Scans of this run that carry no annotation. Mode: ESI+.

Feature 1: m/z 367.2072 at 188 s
85.064 = 62
89.059 = 70
95.052 = 55
133.089 = 103
133.103 = 83
195.107 = 58
309.185 = 53
349.186 = 53
365.194 = 446
367.211 = 999

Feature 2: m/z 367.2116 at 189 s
103.046 = 60
177.113 = 67
187.063 = 62
191.102 = 75
251.127 = 66
293.130 = 87
309.157 = 83
361.219 = 62
365.191 = 351
367.208 = 999

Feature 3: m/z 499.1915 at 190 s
139.067 = 105
199.067 = 99
278.079 = 102
293.131 = 118
305.122 = 115
312.089 = 118
341.140 = 90
412.130 = 121
496.233 = 93
499.196 = 999

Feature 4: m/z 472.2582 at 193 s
144.069 = 115
163.006 = 102
175.026 = 119
245.063 = 108
307.074 = 142
321.102 = 108
402.164 = 112
442.044 = 115
469.247 = 240
472.252 = 999

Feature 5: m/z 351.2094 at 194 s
169.064 = 37
184.098 = 30
233.116 = 38
235.093 = 223
261.067 = 31
293.137 = 43
293.172 = 66
309.045 = 30
349.188 = 147
351.214 = 999

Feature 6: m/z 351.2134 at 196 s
123.990 = 59
191.105 = 77
206.065 = 79
225.071 = 59
235.096 = 101
273.061 = 57
318.073 = 57
321.167 = 61
349.205 = 81
351.216 = 999

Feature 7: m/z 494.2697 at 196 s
134.965 = 98
210.119 = 215
240.996 = 101
263.063 = 104
329.026 = 123
353.173 = 98
446.068 = 95
491.258 = 233
492.040 = 101
494.268 = 999

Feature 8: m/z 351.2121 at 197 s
95.048 = 50
121.058 = 54
170.065 = 64
233.116 = 73
235.100 = 134
291.117 = 71
333.198 = 84
349.165 = 82
349.199 = 266
351.217 = 999

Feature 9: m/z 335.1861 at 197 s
119.085 = 412
131.076 = 412
167.080 = 444
177.101 = 397
195.056 = 428
228.073 = 746
229.112 = 428
259.962 = 476
274.972 = 412
333.176 = 999

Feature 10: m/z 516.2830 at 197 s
163.066 = 109
193.155 = 109
209.152 = 171
211.172 = 259
232.128 = 120
249.069 = 101
285.100 = 103
364.189 = 103
513.779 = 248
516.279 = 999

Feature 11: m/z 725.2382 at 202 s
161.062 = 99
247.091 = 105
367.181 = 119
384.207 = 93
436.202 = 128
448.150 = 111
460.227 = 117
465.202 = 102
469.550 = 105
725.240 = 999

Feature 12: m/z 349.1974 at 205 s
165.068 = 42
190.064 = 39
213.130 = 40
223.130 = 41
265.103 = 41
271.055 = 40
333.168 = 45
347.158 = 61
347.182 = 130
349.201 = 999

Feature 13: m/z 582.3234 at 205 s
105.034 = 80
209.093 = 98
232.124 = 80
254.150 = 115
320.070 = 103
342.194 = 100
431.231 = 100
579.365 = 155
579.852 = 123
582.323 = 999

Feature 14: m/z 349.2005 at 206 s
159.103 = 29
167.098 = 32
175.065 = 44
195.094 = 30
270.740 = 47
293.180 = 34
328.118 = 44
333.211 = 46
347.184 = 91
349.197 = 999

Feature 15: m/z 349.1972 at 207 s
122.107 = 34
123.121 = 29
157.103 = 32
167.068 = 29
239.137 = 34
249.005 = 40
302.124 = 31
331.218 = 36
347.177 = 64
349.197 = 999

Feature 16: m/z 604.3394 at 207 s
81.071 = 119
184.075 = 148
225.046 = 97
257.109 = 122
307.194 = 99
349.178 = 99
349.203 = 201
494.165 = 105
601.333 = 94
604.331 = 999

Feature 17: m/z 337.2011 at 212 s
78.954 = 65
163.114 = 54
183.100 = 52
195.131 = 60
203.100 = 49
207.143 = 49
252.106 = 65
317.205 = 67
335.186 = 236
337.199 = 999

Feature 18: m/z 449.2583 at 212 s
127.074 = 91
135.086 = 101
159.115 = 110
177.051 = 91
230.084 = 91
253.115 = 104
301.128 = 94
417.710 = 104
447.244 = 104
449.254 = 999

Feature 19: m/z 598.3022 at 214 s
159.087 = 99
184.073 = 999
185.077 = 148
267.161 = 111
289.122 = 102
349.160 = 102
595.348 = 257
596.332 = 173
596.372 = 179
598.300 = 492

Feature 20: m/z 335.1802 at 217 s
97.028 = 71
134.013 = 88
147.116 = 107
159.118 = 85
165.079 = 90
177.017 = 90
257.037 = 71
313.972 = 79
333.184 = 230
335.185 = 999

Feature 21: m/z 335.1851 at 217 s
137.039 = 45
195.064 = 50
199.076 = 42
234.102 = 40
237.112 = 36
253.720 = 59
289.093 = 53
307.118 = 45
333.172 = 68
335.181 = 999

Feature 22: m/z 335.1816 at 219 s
121.105 = 43
183.090 = 44
196.975 = 50
228.129 = 47
239.104 = 45
273.027 = 40
280.126 = 45
300.134 = 51
311.152 = 40
335.186 = 999

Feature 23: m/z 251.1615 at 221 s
125.057 = 80
135.119 = 77
177.013 = 62
180.140 = 59
215.110 = 89
215.143 = 65
220.042 = 118
221.027 = 71
242.160 = 80
251.163 = 999

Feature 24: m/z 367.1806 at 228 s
183.107 = 329
185.043 = 363
204.041 = 307
285.154 = 375
317.844 = 420
319.971 = 329
340.163 = 363
365.155 = 454
365.190 = 454
365.232 = 999

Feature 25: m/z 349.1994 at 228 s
173.062 = 61
175.074 = 87
183.022 = 61
201.095 = 66
233.120 = 61
251.121 = 108
291.152 = 61
331.204 = 70
347.180 = 114
349.198 = 999

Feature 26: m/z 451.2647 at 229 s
133.102 = 106
189.128 = 106
196.086 = 136
233.190 = 109
251.130 = 122
333.206 = 109
352.014 = 132
440.697 = 122
449.255 = 999
451.261 = 566

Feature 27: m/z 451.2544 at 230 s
151.097 = 133
191.109 = 145
191.130 = 141
259.029 = 137
335.180 = 274
393.219 = 176
432.252 = 172
433.269 = 192
449.204 = 172
449.255 = 999

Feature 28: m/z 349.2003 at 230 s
95.071 = 81
209.042 = 79
215.058 = 76
227.119 = 90
244.051 = 76
271.260 = 87
339.176 = 90
347.185 = 215
347.218 = 84
349.197 = 999

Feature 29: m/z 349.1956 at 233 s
97.071 = 36
168.002 = 41
169.087 = 41
226.160 = 35
251.131 = 39
275.194 = 41
284.140 = 35
347.144 = 46
347.184 = 99
349.200 = 999

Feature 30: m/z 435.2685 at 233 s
189.953 = 71
207.059 = 73
219.089 = 67
318.139 = 79
319.145 = 75
379.238 = 73
401.267 = 69
433.228 = 235
433.254 = 328
435.272 = 999

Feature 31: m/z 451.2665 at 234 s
227.128 = 206
257.200 = 128
267.152 = 128
309.167 = 145
335.168 = 169
351.151 = 192
391.208 = 159
413.259 = 138
449.249 = 759
451.268 = 999

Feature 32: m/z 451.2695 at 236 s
151.110 = 145
183.101 = 128
244.101 = 114
246.104 = 139
267.166 = 145
335.183 = 119
449.214 = 201
449.255 = 511
449.300 = 116
451.263 = 999

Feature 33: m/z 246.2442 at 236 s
153.039 = 57
161.072 = 53
162.037 = 55
190.075 = 61
198.193 = 51
221.049 = 63
226.123 = 63
228.101 = 51
228.235 = 113
246.244 = 999

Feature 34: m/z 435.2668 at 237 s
251.129 = 65
313.081 = 72
319.153 = 95
320.149 = 64
361.264 = 57
374.270 = 52
380.210 = 51
433.221 = 157
433.256 = 247
435.270 = 999

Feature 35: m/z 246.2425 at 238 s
95.090 = 54
106.091 = 80
107.091 = 57
122.067 = 54
181.093 = 71
217.072 = 135
225.035 = 47
228.229 = 50
238.123 = 59
246.244 = 999

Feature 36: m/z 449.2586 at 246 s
153.054 = 291
193.089 = 182
207.062 = 188
321.053 = 291
335.129 = 200
360.246 = 242
381.021 = 212
429.247 = 212
447.195 = 212
447.241 = 999

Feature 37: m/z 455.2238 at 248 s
211.091 = 60
215.056 = 39
245.140 = 38
267.123 = 155
270.918 = 36
379.169 = 35
415.139 = 47
453.167 = 37
453.276 = 89
455.228 = 999

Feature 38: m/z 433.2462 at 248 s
97.105 = 112
125.092 = 140
153.091 = 97
171.100 = 184
189.112 = 133
227.127 = 718
245.138 = 999
246.143 = 138
415.231 = 449
416.253 = 125

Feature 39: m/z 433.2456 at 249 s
125.098 = 179
135.089 = 57
171.101 = 127
189.109 = 156
227.131 = 244
245.139 = 999
246.141 = 64
322.085 = 84
415.235 = 414
431.246 = 93

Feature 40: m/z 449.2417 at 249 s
213.929 = 500
227.124 = 999
245.144 = 694
266.133 = 472
272.051 = 444
279.157 = 458
288.086 = 417
335.208 = 514
374.007 = 458
447.231 = 680

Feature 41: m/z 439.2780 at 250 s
153.106 = 90
161.095 = 96
215.069 = 87
269.151 = 117
353.161 = 93
402.262 = 105
428.747 = 93
436.302 = 84
436.979 = 120
439.275 = 999

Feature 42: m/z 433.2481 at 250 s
97.104 = 114
125.099 = 181
189.113 = 329
227.127 = 999
228.130 = 120
245.136 = 447
397.218 = 198
415.233 = 804
416.240 = 166
431.233 = 103

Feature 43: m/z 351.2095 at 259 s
99.042 = 398
167.090 = 219
168.121 = 211
237.004 = 211
273.133 = 258
288.209 = 234
293.167 = 250
303.192 = 203
334.246 = 219
349.202 = 999

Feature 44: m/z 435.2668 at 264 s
155.110 = 60
207.121 = 85
214.142 = 81
347.207 = 85
354.032 = 69
385.915 = 62
401.204 = 79
417.059 = 69
433.255 = 395
435.271 = 999

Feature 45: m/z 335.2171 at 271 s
127.104 = 100
160.072 = 100
211.105 = 107
211.999 = 100
250.115 = 90
312.144 = 104
314.160 = 97
324.343 = 100
333.183 = 104
335.215 = 999

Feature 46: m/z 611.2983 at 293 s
125.101 = 95
217.193 = 87
390.128 = 82
411.230 = 108
423.203 = 158
437.215 = 142
463.246 = 89
609.309 = 137
609.370 = 113
611.306 = 999

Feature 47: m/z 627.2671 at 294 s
159.127 = 115
189.109 = 147
263.078 = 128
270.197 = 115
439.162 = 343
457.167 = 247
541.990 = 119
624.032 = 824
625.033 = 200
627.273 = 999

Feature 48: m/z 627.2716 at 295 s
227.058 = 155
245.069 = 146
301.098 = 124
351.969 = 155
439.161 = 238
623.027 = 168
624.035 = 999
625.328 = 225
625.364 = 133
627.268 = 698

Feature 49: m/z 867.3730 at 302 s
313.020 = 82
437.190 = 258
451.290 = 129
453.165 = 999
454.166 = 239
455.177 = 214
456.307 = 82
693.517 = 118
863.452 = 96
863.536 = 96

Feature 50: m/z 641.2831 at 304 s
227.130 = 279
245.067 = 216
263.081 = 126
383.197 = 116
453.177 = 405
454.176 = 113
471.203 = 160
561.246 = 118
638.394 = 113
641.278 = 999

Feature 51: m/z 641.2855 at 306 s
155.111 = 176
227.058 = 366
227.125 = 339
227.148 = 172
245.069 = 154
453.178 = 235
464.287 = 154
471.185 = 321
638.353 = 217
641.289 = 999

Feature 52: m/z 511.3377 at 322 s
123.040 = 84
149.010 = 63
249.066 = 74
335.176 = 84
359.953 = 68
362.226 = 78
460.509 = 80
509.252 = 125
509.314 = 65
511.338 = 999

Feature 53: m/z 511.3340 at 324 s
253.200 = 57
360.037 = 104
386.118 = 59
405.160 = 91
417.251 = 59
444.710 = 97
445.246 = 68
459.512 = 76
509.323 = 91
511.337 = 999

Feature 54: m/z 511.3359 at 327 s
155.106 = 73
216.058 = 58
318.120 = 78
325.162 = 63
367.664 = 60
408.690 = 60
445.718 = 80
482.240 = 63
500.033 = 76
511.339 = 999

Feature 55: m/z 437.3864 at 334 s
157.089 = 79
232.052 = 76
269.116 = 90
327.133 = 90
435.218 = 118
435.271 = 111
435.317 = 194
435.370 = 102
435.794 = 81
437.385 = 999

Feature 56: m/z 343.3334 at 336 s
106.048 = 75
191.106 = 78
273.127 = 115
282.246 = 109
282.278 = 999
283.285 = 337
326.308 = 244
326.925 = 128
341.262 = 134
343.336 = 680

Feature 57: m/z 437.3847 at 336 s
125.032 = 81
157.097 = 441
251.048 = 87
257.151 = 84
261.063 = 89
326.334 = 95
371.167 = 131
397.994 = 73
435.319 = 220
437.384 = 999

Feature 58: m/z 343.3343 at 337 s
88.075 = 65
183.104 = 49
207.179 = 51
282.280 = 999
283.286 = 169
292.979 = 51
309.112 = 51
326.297 = 124
341.263 = 86
343.332 = 712

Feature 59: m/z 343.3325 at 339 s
77.000 = 58
95.083 = 51
123.081 = 127
244.068 = 55
282.280 = 999
283.284 = 76
326.306 = 127
327.316 = 109
341.316 = 79
343.336 = 757

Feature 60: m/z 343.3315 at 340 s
123.124 = 43
139.070 = 47
282.282 = 999
283.284 = 99
285.197 = 40
303.113 = 54
306.097 = 47
325.255 = 43
326.311 = 157
343.335 = 803
